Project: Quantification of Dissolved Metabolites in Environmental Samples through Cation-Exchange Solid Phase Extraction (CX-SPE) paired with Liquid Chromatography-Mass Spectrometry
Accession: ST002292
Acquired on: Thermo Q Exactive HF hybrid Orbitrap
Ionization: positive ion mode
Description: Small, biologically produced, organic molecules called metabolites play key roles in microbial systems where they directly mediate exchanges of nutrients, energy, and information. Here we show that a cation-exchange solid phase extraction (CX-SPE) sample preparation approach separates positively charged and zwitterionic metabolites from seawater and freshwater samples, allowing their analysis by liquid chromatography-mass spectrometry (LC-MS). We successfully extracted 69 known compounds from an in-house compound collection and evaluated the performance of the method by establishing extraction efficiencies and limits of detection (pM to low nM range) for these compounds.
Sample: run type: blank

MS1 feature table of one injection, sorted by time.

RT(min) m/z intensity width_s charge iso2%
1.98 198.055 5.2e4 11 - -
1.98 109.065 4.0e4 10 - -
1.98 121.065 3.9e4 7 - -
1.98 202.086 3.5e4 21 - -
1.98 139.098 3.4e4 46 - -
1.98 299.161 3.2e4 18 - -
1.98 316.175 2.7e4 17 - -
1.98 257.165 2.7e4 26 - -
1.98 195.088 2.7e4 13 - -
1.98 193.002 2.5e4 10 - -
1.98 394.233 2.5e4 20 - -
1.99 154.086 9.6e4 9 - -
1.99 298.156 5.1e4 8 - -
1.99 298.176 2.4e4 7 - -
2.01 148.076 8.4e4 10 - -
2.01 143.107 5.4e4 7 - -
2.01 172.076 2.4e4 9 - -
2.01 151.091 2.4e4 7 - -
2.01 226.122 2.0e4 5 - -
2.02 185.117 7.1e4 8 - -
2.02 121.086 5.1e4 6 - -
2.02 85.065 3.8e4 9 - -
2.02 296.170 3.4e4 14 - -
2.02 105.074 2.2e4 7 - -
2.04 248.185 8.5e4 9 - -
2.04 112.062 5.1e4 20 - -
2.04 134.096 2.9e4 22 - -
2.04 225.110 2.5e4 6 - -
2.04 140.986 2.4e4 10 - -
2.04 408.109 2.1e4 7 - -
2.04 289.248 2.1e4 6 - -
2.05 284.207 3.8e4 6 - -
2.05 216.066 2.5e4 8 - -
2.07 111.044 5.6e4 7 - -
2.07 108.056 2.3e4 9 - -
2.08 274.213 3.9e4 5 - -
2.10 157.083 8.4e4 5 - -
2.10 216.159 7.7e4 20 - -
2.10 152.128 6.3e4 5 - -
2.10 117.091 5.4e4 5 - -
2.10 153.102 4.4e4 33 - -
2.10 169.097 2.3e4 5 - -
2.10 81.070 2.0e4 7 - -
2.12 230.970 8.1e4 6 - -
2.12 442.057 7.2e4 6 - -
2.12 453.343 6.3e4 12 - -
2.12 134.071 6.1e4 12 - -
2.12 324.077 4.7e4 159 - -
2.12 214.050 4.3e4 9 - -
2.12 249.123 3.9e4 50 - -
2.12 653.145 3.7e4 6 - -
2.12 271.996 3.7e4 4 - -
2.12 449.337 3.1e4 21 - -
2.12 680.479 2.6e4 12 - -
2.12 224.100 2.0e4 8 - -
2.13 112.076 9.3e4 34 - -
2.13 96.081 7.9e4 18 - -
2.13 194.064 5.2e4 8 - -
2.13 177.112 4.4e4 7 - -
2.13 182.139 4.0e4 5 - -
2.13 121.076 2.6e4 33 - -
2.13 613.245 2.5e4 9 - -
2.13 206.081 2.2e4 5 - -
2.15 133.086 6.3e4 7 - -
2.15 155.118 3.5e4 14 - -
2.15 108.081 2.7e4 32 - -
2.15 313.143 2.0e4 6 - -
2.15 403.234 1.9e4 9 - -
2.16 139.087 6.1e4 20 - -
2.16 134.060 3.7e4 9 - -
2.16 158.081 2.3e4 5 - -
2.16 229.199 2.3e4 7 - -
2.18 200.164 7.6e4 26 - -
2.18 382.259 6.4e4 10 - -
2.18 188.071 4.6e4 11 - -
2.18 145.076 3.8e4 44 - -
2.18 151.123 3.3e4 11 - -
2.18 297.160 2.7e4 18 - -
2.18 355.102 2.4e4 7 - -
2.18 101.108 2.1e4 7 - -
2.19 225.159 6.4e4 8 - -
2.19 242.118 4.3e4 6 - -
2.21 200.107 6.6e4 8 - -
2.21 160.076 5.6e4 13 - -
2.21 358.207 3.9e4 4 - -
2.21 246.134 2.0e4 9 - -
2.21 399.971 1.9e4 7 - -
2.22 146.060 7.2e4 7 - -
2.22 285.228 5.6e4 6 - -
2.24 155.107 8.4e4 5 - -
2.24 137.071 6.9e4 8 - -
2.24 99.044 5.7e4 4 - -
2.24 227.139 5.4e4 15 - -
2.24 156.138 3.3e4 7 - -
2.24 195.113 3.2e4 25 - -
2.24 169.086 3.1e4 5 - -
2.24 224.092 2.9e4 15 - -
2.24 242.175 2.7e4 7 - -
2.24 183.101 2.7e4 13 - -
2.26 98.060 1.0e5 6 - -
2.26 158.118 9.5e4 11 - -
2.26 116.017 8.9e4 4 - -
2.26 187.144 8.2e4 6 - -
2.26 217.107 8.2e4 4 - -
2.26 156.102 7.5e4 24 - -
2.26 132.102 7.1e4 20 - -
2.26 190.061 6.1e4 5 - -
2.26 303.203 6.0e4 5 - -
2.26 202.144 5.9e4 5 - -
2.26 181.097 5.6e4 12 - -
2.26 210.112 5.4e4 12 - -
2.26 224.128 5.4e4 7 - -
2.26 172.097 4.8e4 7 - -
2.26 200.128 4.6e4 14 - -
2.26 178.086 4.6e4 8 - -
2.26 209.128 4.0e4 7 - -
2.26 182.081 4.0e4 7 - -
2.26 140.071 3.9e4 19 - -
2.26 141.102 3.6e4 17 - -
2.26 179.118 3.6e4 30 - -
2.26 167.093 3.6e4 27 - -
2.26 145.097 3.5e4 20 - -
2.26 242.139 3.5e4 5 - -
2.26 164.070 3.3e4 6 - -
2.26 106.065 3.2e4 19 - -
2.26 240.123 3.1e4 13 - -
2.26 163.087 3.0e4 22 - -
2.26 216.123 2.8e4 7 - -
2.26 93.070 2.6e4 8 - -
2.26 232.155 2.6e4 5 - -
2.27 186.113 1.1e5 6 - -
2.27 315.191 1.1e5 5 - -
2.27 144.102 8.3e4 8 - -
2.27 359.242 8.2e4 5 - -
2.27 142.086 8.0e4 55 - -
2.27 408.109 7.7e4 5 - -
2.27 456.147 6.3e4 4 - -
2.27 196.097 6.2e4 6 - -
2.27 198.112 6.1e4 7 - -
2.27 439.121 5.8e4 4 - -
2.27 121.040 5.6e4 4 - -
2.27 225.123 5.2e4 6 - -
2.27 372.238 5.2e4 5 - -
2.27 247.166 4.3e4 10 - -
2.27 244.101 4.2e4 6 - -
2.27 406.189 3.9e4 4 - -
2.27 315.157 3.8e4 8 - -
2.27 184.097 2.9e4 26 - -
2.27 84.045 2.8e4 35 - -
2.27 153.066 2.7e4 24 - -
2.27 195.088 2.7e4 103 - -
2.27 167.118 2.5e4 69 - -
2.27 211.107 2.5e4 19 - -
2.27 137.082 2.4e4 32 - -
2.27 243.134 2.4e4 7 - -
2.29 253.128 1.1e5 4 - -
2.29 394.189 9.9e4 6 - -
2.29 163.098 9.8e4 7 - -
2.29 190.050 9.6e4 18 - -
2.29 233.186 7.9e4 4 - -
2.29 336.147 7.8e4 13 - -
2.29 143.118 3.8e4 17 - -
2.29 245.150 3.0e4 11 - -
2.29 391.190 2.9e4 40 - -
2.29 302.138 2.9e4 87 - -
2.29 167.082 2.8e4 25 - -
2.29 153.077 2.7e4 65 - -
2.29 140.118 2.5e4 72 - -
2.29 202.108 2.5e4 8 - -
2.30 422.184 1.0e5 20 - -
2.30 505.221 8.9e4 17 1 -
2.30 447.159 6.2e4 34 - -
2.30 241.155 6.1e4 101 - -
2.30 506.205 5.2e4 13 - -
2.30 578.274 5.2e4 22 - -
2.30 315.300 5.1e4 20 - -
2.30 615.261 4.8e4 25 - -
2.30 214.126 4.8e4 34 - -
2.30 438.179 4.5e4 19 - -
2.30 524.216 3.2e4 17 - -
2.30 164.093 3.1e4 21 - -
2.30 613.245 3.0e4 42 - -
2.30 212.899 2.8e4 16 - -
2.30 61.048 2.5e4 66 - -
2.30 215.103 2.4e4 25 - -
2.32 281.149 3.6e4 19 - -
2.32 252.137 2.9e4 43 - -
2.32 73.065 2.5e4 36 - -
2.32 251.223 2.4e4 25 - -
2.33 198.124 6.3e4 23 - -
2.33 229.118 5.7e4 21 - -
2.33 382.201 3.9e4 20 - -
2.33 114.066 2.6e4 50 - -
2.33 385.197 2.3e4 17 - -
2.33 371.229 2.0e4 15 - -
2.35 461.139 5.4e4 22 - -
2.35 245.113 2.7e4 18 - -
2.35 410.183 2.6e4 60 - -
2.35 246.134 2.2e4 44 - -
2.37 155.087 2.7e4 143 - -
2.37 141.066 2.2e4 22 - -
2.37 86.097 1.7e4 7 - -
2.38 212.033 1.0e5 161 - -
2.38 339.621 9.2e4 32 2 -
2.38 102.067 3.2e4 111 - -
2.38 175.098 2.8e4 41 - -
2.38 78.956 2.1e4 68 - -
2.38 148.097 1.9e4 14 - -
2.38 119.086 1.8e4 8 - -
2.38 139.018 1.8e4 7 - -
2.40 656.253 9.5e4 24 1 -
2.40 258.170 4.5e4 12 - -
2.40 579.687 2.7e4 8 - -
2.40 119.061 2.5e4 14 - -
2.40 229.199 2.4e4 6 - -
2.40 102.055 2.3e4 20 - -
2.40 131.082 1.9e4 26 - -
2.40 156.138 1.9e4 7 - -
2.40 314.018 1.9e4 8 - -
2.40 330.264 1.7e4 7 - -
2.41 230.248 6.8e4 50 - -
2.41 256.059 5.4e4 115 - -
2.41 158.081 3.4e4 34 - -
2.41 85.040 2.3e4 23 - -
2.41 227.309 2.2e4 13 - -
2.41 141.113 1.9e4 28 - -
2.41 135.067 1.9e4 7 - -
2.43 183.113 8.1e4 12 - -
2.43 467.147 3.5e4 32 - -
2.43 216.095 3.3e4 52 - -
2.43 536.165 2.1e4 83 - -
2.43 170.129 2.0e4 7 - -
2.43 135.044 1.8e4 8 - -
2.43 208.181 1.7e4 10 - -
2.44 280.121 4.6e4 37 - -
2.44 294.032 4.4e4 53 - -
2.44 550.709 4.0e4 16 - -
2.44 131.162 2.6e4 159 - -
2.44 579.277 2.5e4 13 - -
2.44 217.089 2.0e4 9 - -
2.46 251.985 2.3e4 25 - -
2.46 256.264 1.7e4 7 - -
2.47 298.176 2.6e4 23 - -
2.47 288.144 1.6e4 6 - -
2.49 292.035 9.7e4 147 - -
2.49 474.144 4.2e4 25 - -
2.49 407.050 3.1e4 90 - -
2.49 383.133 2.5e4 10 - -
2.51 96.058 2.8e4 88 - -
2.51 218.211 2.0e4 11 - -
2.51 203.139 1.7e4 12 - -
2.51 140.143 1.5e4 15 - -
2.51 180.113 1.5e4 18 - -
2.52 237.076 1.7e4 6 - -
2.52 178.108 1.4e4 4 - -
2.54 134.118 2.4e4 20 - -
2.54 164.107 2.3e4 13 - -
2.54 183.101 1.5e4 18 - -
2.57 227.304 2.2e4 16 - -
2.57 202.108 2.0e4 14 - -
2.57 421.233 1.7e4 8 - -
2.57 255.207 1.6e4 6 - -
2.57 398.264 1.5e4 23 - -
2.58 503.124 7.1e4 34 - -
2.58 398.125 4.0e4 50 - -
2.58 156.077 3.9e4 64 - -
2.58 445.667 3.6e4 26 - -
2.58 368.600 2.1e4 7 - -
2.58 151.032 2.0e4 24 - -
2.58 394.233 1.8e4 24 - -
2.60 166.975 5.9e4 134 - -
2.61 163.086 1.8e4 10 - -
2.61 234.185 1.8e4 34 - -
2.63 82.945 1.9e4 23 - -
2.63 156.138 1.6e4 8 - -
2.63 210.185 1.5e4 8 - -
2.65 245.078 2.3e4 43 - -
2.65 366.210 2.1e4 11 - -
2.65 422.202 1.8e4 8 - -
2.65 108.045 1.6e4 12 - -
2.66 579.687 2.6e4 11 - -
2.66 399.347 2.2e4 44 - -
2.66 105.034 2.1e4 21 - -
2.66 233.112 1.7e4 8 - -
2.68 203.183 1.8e4 16 - -
2.68 100.040 1.8e4 13 - -
2.68 695.145 1.7e4 9 - -
2.69 209.128 2.3e4 18 - -
2.69 383.133 1.9e4 14 - -
2.69 130.061 1.7e4 11 - -
2.69 115.050 1.4e4 8 - -
2.71 140.986 3.2e4 160 - -
2.71 211.296 2.4e4 39 - -
2.71 194.129 2.2e4 39 - -
2.71 212.898 2.1e4 19 - -
2.71 416.214 1.9e4 19 - -
2.71 200.164 1.6e4 9 - -
2.72 146.060 5.8e4 22 - -
2.72 505.120 2.7e4 30 - -
2.72 121.076 2.3e4 70 - -
2.72 188.071 2.2e4 12 - -
2.72 127.050 1.9e4 32 - -
2.72 308.197 1.5e4 6 - -
2.72 371.327 1.3e4 6 - -
2.74 358.234 2.2e4 25 - -
2.74 108.056 2.1e4 23 - -
2.74 312.040 2.1e4 17 - -
2.74 493.327 2.0e4 37 - -
2.74 403.233 1.9e4 7 - -
2.76 411.260 2.6e4 111 - -
2.76 369.101 2.4e4 12 - -
2.76 316.321 1.6e4 13 - -
2.76 106.065 1.5e4 10 - -
2.76 286.201 1.4e4 23 - -
2.77 257.152 9.8e4 5 - -
2.77 297.049 4.2e4 130 - -
2.77 101.108 2.7e4 95 - -
2.77 177.113 1.9e4 8 - -
2.77 220.169 1.9e4 20 - -
2.77 354.051 1.7e4 13 - -
2.77 421.048 1.7e4 14 - -
2.77 168.102 1.6e4 8 - -
2.79 123.055 4.2e4 27 - -
2.79 173.071 1.9e4 20 - -
2.79 406.203 1.9e4 38 - -
2.80 258.087 5.8e4 9 - -
2.80 152.107 1.6e4 8 - -
2.80 119.086 1.6e4 6 - -
2.82 93.045 9.0e4 54 - -
2.82 357.967 3.9e4 10 - -
2.82 608.119 2.5e4 6 - -
2.82 400.992 1.9e4 10 - -
2.82 159.030 1.6e4 5 - -
2.83 678.996 8.5e4 15 - -
2.83 185.944 3.2e4 7 - -
2.83 137.082 1.8e4 37 - -
2.85 250.941 1.0e5 8 - -
2.85 252.940 8.2e4 8 - -
2.85 179.035 5.7e4 11 - -
2.85 149.014 5.7e4 9 - -
2.85 397.032 3.5e4 8 - -
2.85 384.978 3.3e4 17 - -
2.85 103.956 2.9e4 13 - -
2.85 315.158 1.7e4 6 - -
2.85 422.202 1.3e4 6 - -
2.87 399.972 5.8e4 14 - -
2.87 147.055 5.8e4 32 - -
2.87 416.020 5.2e4 11 - -
2.87 398.994 4.7e4 10 - -
2.87 464.992 3.6e4 14 - -
2.87 237.911 3.4e4 7 - -
2.87 500.922 3.4e4 8 - -
2.87 502.920 3.3e4 7 - -
2.87 189.019 3.3e4 16 - -
2.87 151.012 3.1e4 9 - -
2.87 181.033 2.9e4 14 - -
2.87 443.032 2.9e4 20 - -
2.87 466.990 2.6e4 8 - -
2.87 620.943 2.5e4 9 - -
2.87 191.018 2.4e4 7 - -
2.87 359.965 2.2e4 7 - -
2.87 340.123 2.2e4 9 - -
2.87 85.040 2.1e4 17 - -
2.87 108.081 1.9e4 44 - -
2.87 244.264 1.9e4 13 - -
2.87 152.118 1.8e4 26 - -
2.87 218.211 1.8e4 12 - -
2.88 372.961 6.3e4 13 - -
2.88 134.096 1.7e4 17 - -
2.88 217.089 1.7e4 17 - -
2.91 680.994 4.1e4 17 - -
2.91 198.112 2.0e4 49 - -
2.91 209.013 1.7e4 9 - -
2.91 230.118 1.6e4 13 - -
2.91 215.088 1.5e4 15 - -
2.91 178.986 1.5e4 7 - -
2.91 94.053 1.4e4 10 - -
2.93 179.118 2.2e4 67 - -
2.93 227.300 2.1e4 12 - -
2.94 247.166 1.9e4 8 - -
2.94 130.061 1.7e4 6 - -
2.94 240.142 1.5e4 13 - -
2.96 403.233 2.2e4 11 - -
2.96 210.185 1.8e4 9 - -
2.97 550.709 1.7e4 10 - -
2.97 261.121 1.7e4 26 - -
2.97 135.044 1.4e4 13 - -
2.99 283.165 1.9e4 10 - -
2.99 149.060 1.8e4 11 - -
2.99 445.667 1.7e4 17 - -
3.01 119.086 1.6e4 18 - -
3.02 345.180 1.7e4 17 - -
3.02 421.233 1.6e4 5 - -
3.04 445.383 4.5e4 332 - -
3.05 136.971 2.6e4 117 - -
3.05 436.342 2.4e4 126 - -
3.05 318.300 2.0e4 17 - -
3.05 708.512 1.8e4 42 - -
3.05 200.128 1.7e4 11 - -
3.05 294.134 1.7e4 6 - -
